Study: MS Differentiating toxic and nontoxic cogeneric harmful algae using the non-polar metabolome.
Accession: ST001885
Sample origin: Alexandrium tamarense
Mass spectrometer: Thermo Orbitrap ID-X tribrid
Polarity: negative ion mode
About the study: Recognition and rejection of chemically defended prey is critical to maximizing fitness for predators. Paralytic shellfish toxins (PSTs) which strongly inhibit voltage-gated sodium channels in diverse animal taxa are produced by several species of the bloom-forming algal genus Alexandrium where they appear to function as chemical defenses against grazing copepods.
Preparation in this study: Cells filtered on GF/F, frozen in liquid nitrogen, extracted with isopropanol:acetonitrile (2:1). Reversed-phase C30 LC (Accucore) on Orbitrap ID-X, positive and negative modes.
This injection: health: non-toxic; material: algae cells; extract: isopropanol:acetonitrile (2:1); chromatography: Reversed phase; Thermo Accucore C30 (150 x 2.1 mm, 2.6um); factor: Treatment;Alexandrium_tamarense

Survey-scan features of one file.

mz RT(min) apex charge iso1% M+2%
1097.731 6.24 4.2e5 1 66 33
1418.748 6.24 2.6e5 - - -
1161.562 6.24 1.8e5 - - -
933.683 6.24 1.5e5 1 66 -
1260.753 6.24 1.3e5 - - -
1848.082 6.25 3.6e5 1 142 107
935.519 6.25 6.7e5 1 85 19
1266.793 6.25 6.6e5 1 74 26
1321.330 6.25 2.5e5 1 92 97
995.487 6.25 1.2e5 1 85 -
214.994 6.25 1.1e5 - - -
1047.682 6.26 4.8e5 1 64 -
949.495 6.26 2.3e5 1 88 -
715.533 6.26 1.4e5 - - -
561.036 6.26 9.8e4 - - -
1954.063 6.27 6.1e5 1 131 -
1322.751 6.27 1.9e5 1 77 -
695.547 6.27 1.8e5 - - -
692.340 6.28 2.5e5 - - -
996.677 6.28 2.0e5 1 59 -
1050.486 6.28 1.0e5 - - -
1824.000 6.29 1.4e5 1 176 -
1085.510 6.29 1.2e5 - - -
1402.735 6.29 9.7e4 - - -
1059.481 6.30 3.9e5 1 27 -
1403.739 6.30 1.4e5 1 58 -
1119.491 6.30 1.4e5 - - -
1137.482 6.30 1.2e5 - - -
1049.689 6.30 9.8e4 - - -
1945.977 6.31 6.6e5 1 116 -
978.465 6.31 5.8e5 1 87 78
1105.471 6.31 4.6e5 - - -
1117.463 6.31 3.0e5 - - -
1119.462 6.31 2.0e5 1 62 -
1073.470 6.31 1.6e5 1 78 -
1021.666 6.31 1.2e5 - - -
981.456 6.31 1.1e5 1 80 -
1087.484 6.31 1.0e5 - - -
318.982 6.31 9.7e4 - - -
1656.030 6.32 1.6e5 1 103 92
1124.469 6.32 1.4e5 - - -
1099.474 6.33 2.0e5 1 81 -
1903.982 6.33 1.7e5 1 133 -
1087.416 6.33 1.3e5 1 101 69
1120.494 6.33 1.0e5 - - -
1118.466 6.34 2.3e5 - - -
1106.474 6.34 1.7e5 - - -
1042.497 6.34 1.0e5 - - -
1071.473 6.35 4.3e5 1 74 -
757.543 6.35 2.5e5 - - -
173.435 6.35 2.4e5 - - -
1106.468 6.35 2.1e5 - - -
1123.466 6.35 1.8e5 - - -
1939.074 6.35 1.2e5 - - -
1084.507 6.35 1.2e5 - - -
1025.467 6.35 1.2e5 1 48 -
1051.505 6.35 1.1e5 - - -
1183.504 6.35 9.6e4 - - -
827.514 6.35 9.5e4 1 77 -
995.576 6.36 4.5e5 1 76 25
1123.714 6.36 4.0e5 1 74 34
1075.472 6.36 1.1e5 1 55 -
1481.895 6.36 4.6e5 1 79 55
1381.863 6.36 2.8e5 1 98 45
1954.063 6.37 5.6e5 1 148 -
931.500 6.37 2.6e5 1 54 53
1975.934 6.37 1.4e5 1 150 -
1215.734 6.38 1.6e5 1 52 -
1146.420 6.38 1.3e5 1 107 78
1370.748 6.38 1.3e5 1 60 -
1099.428 6.39 2.1e5 1 70 89
1348.766 6.40 2.9e5 1 85 30
1035.436 6.40 1.4e5 1 93 -
1145.418 6.40 1.1e5 - - -
1028.561 6.41 5.1e5 1 72 23
1071.715 6.41 3.5e5 1 69 -
1123.554 6.41 2.0e5 1 58 -
1992.161 6.41 1.1e5 1 112 69
1265.673 6.41 1.1e5 - - -
1111.566 6.41 1.0e5 - - -
1108.588 6.42 2.0e5 1 49 -
1147.546 6.42 1.7e5 1 100 44
815.626 6.42 1.7e5 1 45 -
1998.012 6.42 1.5e5 1 151 -
1259.750 6.42 1.4e5 1 77 -
833.651 6.43 1.1e5 - - -
1066.578 6.43 9.6e4 - - -
674.502 6.43 9.5e4 - - -
159.975 6.44 1.5e5 - - -
1141.685 6.44 1.5e5 - - -
1254.793 6.44 1.0e5 - - -
1316.809 6.45 5.1e5 1 72 31
1361.963 6.45 2.7e5 1 99 50
724.503 6.45 2.6e5 - - -
1578.081 6.45 1.9e5 - - -
1117.805 6.45 1.7e5 1 69 -
1017.773 6.45 1.3e5 1 72 -
1895.042 6.45 1.3e5 1 124 -
1414.904 6.45 1.2e5 - - -
1056.564 6.45 1.1e5 - - -
1953.150 6.45 1.0e5 - - -
1023.682 6.45 1.0e5 1 90 -
1210.005 6.46 5.8e5 1 72 44
719.532 6.46 5.7e5 1 53 -
1025.586 6.46 4.3e5 1 82 24
1580.080 6.46 2.7e5 1 78 -
1209.009 6.46 1.8e5 - - -
1475.867 6.46 1.7e5 1 79 -
1375.835 6.46 1.3e5 1 68 -
1236.004 6.46 1.2e5 1 116 -
1081.805 6.46 1.1e5 1 103 -
1085.536 6.46 1.1e5 - - -
273.017 6.46 1.1e5 - - -
447.028 6.46 1.0e5 - - -
1169.919 6.47 2.8e5 1 60 49
1044.600 6.47 2.2e5 1 70 -
673.526 6.47 1.6e5 - - -
1142.689 6.47 1.3e5 1 66 -
1037.606 6.47 1.2e5 - - -
1036.603 6.47 1.0e5 - - -
1197.762 6.47 9.6e4 1 82 -
1520.105 6.48 6.8e5 1 98 65
1001.506 6.48 3.9e5 1 70 46
719.583 6.48 3.0e5 1 57 -
1242.793 6.48 2.0e5 1 95 -
975.682 6.48 1.8e5 1 75 -
970.527 6.48 1.6e5 - - -
1262.019 6.48 1.5e5 - - -
709.562 6.48 1.1e5 - - -
963.478 6.48 9.8e4 - - -
293.176 6.48 4.4e5 1 21 -
1236.021 6.48 3.2e5 1 72 34
613.505 6.48 2.2e5 - - -
747.608 6.48 2.0e5 1 59 -
1115.703 6.48 2.0e5 1 78 -
710.594 6.48 1.8e5 1 46 -
368.999 6.48 1.2e5 - - -
405.071 6.48 1.2e5 - - -
984.543 6.48 1.1e5 - - -
1355.896 6.48 9.8e4 - - -
365.004 6.48 9.8e4 - - -
870.691 6.48 9.6e4 - - -
830.621 6.49 6.4e5 1 68 20
682.531 6.49 6.2e5 - - -
751.515 6.49 4.7e5 1 40 -
990.604 6.49 3.7e5 1 71 23
543.504 6.49 3.3e5 1 41 45
667.509 6.49 3.0e5 1 48 -
345.104 6.49 2.4e5 - - -
1028.605 6.49 2.3e5 1 99 -
977.640 6.49 2.1e5 1 69 -
755.539 6.49 1.9e5 - - -
866.598 6.49 1.3e5 - - -
743.677 6.49 1.2e5 - - -
236.996 6.49 1.0e5 - - -
283.001 6.49 9.5e4 - - -
1381.863 6.49 9.5e4 - - -
809.575 6.50 4.2e5 1 43 -
944.614 6.50 4.0e5 1 65 25
1062.065 6.50 3.7e5 1 74 26
248.961 6.50 2.5e5 - - -
1073.730 6.50 2.4e5 1 61 -
639.520 6.50 1.8e5 - - -
1004.525 6.50 1.7e5 1 76 -
355.019 6.50 1.7e5 - - -
174.956 6.50 1.6e5 - - -
570.521 6.50 1.2e5 - - -
750.519 6.50 1.1e5 - - -
808.578 6.50 1.1e5 - - -
1274.102 6.50 1.0e5 - - -
1085.644 6.50 1.0e5 1 64 -
877.608 6.51 5.7e5 1 62 13
621.518 6.51 3.0e5 1 35 -
775.646 6.51 2.6e5 1 53 -
765.568 6.51 2.5e5 1 43 -
1039.602 6.51 2.4e5 1 85 26
723.578 6.51 2.0e5 1 43 -
955.545 6.51 1.8e5 1 54 -
596.562 6.51 1.3e5 1 51 -
869.688 6.51 1.3e5 - - -
204.989 6.51 1.3e5 - - -
593.082 6.51 1.2e5 - - -
419.032 6.51 1.2e5 - - -
789.615 6.51 1.1e5 - - -
1331.847 6.52 2.6e5 1 71 28
675.666 6.52 2.0e5 1 60 -
715.573 6.52 2.0e5 1 43 -
291.008 6.52 1.4e5 - - -
387.026 6.52 1.2e5 - - -
479.090 6.52 1.1e5 - - -
299.099 6.53 5.7e5 - - -
1084.729 6.53 4.4e5 1 64 27
623.573 6.53 3.5e5 1 49 -
961.638 6.53 2.5e5 1 78 -
1006.713 6.53 1.2e5 1 60 -
533.043 6.53 9.6e4 - - -
1149.762 6.54 1.1e5 1 76 -
1031.608 6.54 1.1e5 - - -
1395.348 6.55 6.8e5 1 106 98
925.693 6.55 5.6e5 1 52 -
